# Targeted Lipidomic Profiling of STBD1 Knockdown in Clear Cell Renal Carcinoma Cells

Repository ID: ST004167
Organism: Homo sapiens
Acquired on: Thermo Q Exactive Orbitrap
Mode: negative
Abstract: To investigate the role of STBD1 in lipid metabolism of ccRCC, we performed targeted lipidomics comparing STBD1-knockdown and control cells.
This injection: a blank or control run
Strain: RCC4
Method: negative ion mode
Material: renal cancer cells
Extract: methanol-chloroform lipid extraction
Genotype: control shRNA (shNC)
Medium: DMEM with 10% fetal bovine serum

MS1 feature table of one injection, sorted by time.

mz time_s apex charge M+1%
758.3706 762 1.2e4 - -
317.9659 762 1.2e4 - -
503.8819 762 1.1e4 - -
491.3601 762 1.1e4 - -
493.2428 762 1.0e4 - -
497.8481 762 1.0e4 - -
782.6082 764 3.2e4 - -
826.5951 764 2.4e4 - -
918.8071 764 1.6e4 - -
231.8711 764 1.5e4 - -
898.6548 764 1.2e4 - -
233.9305 764 1.2e4 - -
285.9088 764 1.2e4 - -
532.8666 764 1.2e4 - -
702.5353 766 2.8e4 - -
885.7079 766 2.7e4 1 70
872.6815 766 2.5e4 - -
309.2076 766 1.1e4 - -
393.8942 766 1.1e4 - -
642.8376 766 1.0e4 - -
711.5601 767 8.3e4 1 44
874.6407 767 3.6e4 1 48
701.5334 767 2.4e4 - -
710.5634 767 2.4e4 - -
1054.6315 767 1.4e4 - -
328.1689 767 1.1e4 - -
680.6208 769 7.8e4 1 42
670.5923 769 5.9e4 1 53
870.7056 769 5.0e4 - -
1063.6540 769 4.3e4 1 75
1199.6303 769 1.9e4 1 67
1121.6136 769 1.6e4 - -
938.6894 769 1.1e4 - -
914.6867 770 8.0e4 1 60
995.6666 770 6.7e4 1 70
888.6701 770 5.5e4 - -
1131.6409 770 3.3e4 1 50
985.6370 770 2.2e4 - -
799.6712 770 1.9e4 - -
918.6540 770 1.5e4 - -
826.7680 770 1.4e4 - -
851.6639 770 1.1e4 - -
834.6606 772 6.9e4 1 51
704.8154 772 2.8e4 - -
325.8626 772 2.0e4 - -
317.8307 772 1.5e4 - -
890.6755 772 1.2e4 - -
784.6228 774 2.0e4 - -
706.8130 774 1.8e4 - -
784.8305 774 1.4e4 - -
833.7956 775 5.7e4 1 77
744.6296 775 4.9e4 - -
754.6563 775 4.1e4 - -
638.8253 775 2.3e4 - -
1088.7446 777 1.1e5 - -
950.6915 777 8.1e4 1 55
771.6404 777 7.3e4 - -
731.6306 777 6.7e4 - -
1010.7281 777 6.0e4 - -
718.6147 777 5.2e4 - -
536.8843 777 4.8e4 - -
1156.7306 777 4.4e4 - -
241.1808 777 3.0e4 - -
511.8532 777 2.4e4 - -
676.6251 779 4.7e4 - -
792.8609 779 4.5e4 - -
899.6956 779 3.8e4 - -
468.8971 779 3.5e4 - -
430.9270 779 3.5e4 - -
1083.7628 779 2.7e4 - -
209.0817 779 2.3e4 - -
241.1444 779 2.3e4 - -
327.2181 779 1.6e4 - -
368.8897 780 6.1e4 - -
300.9022 780 4.6e4 - -
962.6077 780 4.6e4 - -
786.8440 780 3.1e4 - -
203.0599 780 3.0e4 - -
332.9222 780 2.8e4 - -
299.2230 780 2.6e4 - -
854.8301 780 2.5e4 - -
269.1762 780 2.4e4 - -
644.8522 780 2.2e4 - -
494.8362 780 2.1e4 - -
232.9145 780 2.0e4 - -
211.0608 780 2.0e4 - -
1060.6516 782 9.8e4 1 49
656.8859 782 9.8e4 - -
955.6064 782 9.1e4 - -
473.2827 782 8.6e4 - -
917.6491 782 7.4e4 - -
1023.5934 782 6.8e4 - -
650.8688 782 6.7e4 - -
362.9409 782 5.1e4 - -
537.9008 782 5.0e4 - -
940.6491 782 4.9e4 - -
580.8667 782 4.8e4 - -
254.9264 782 3.6e4 - -
201.9404 782 3.4e4 - -
648.8540 782 3.3e4 - -
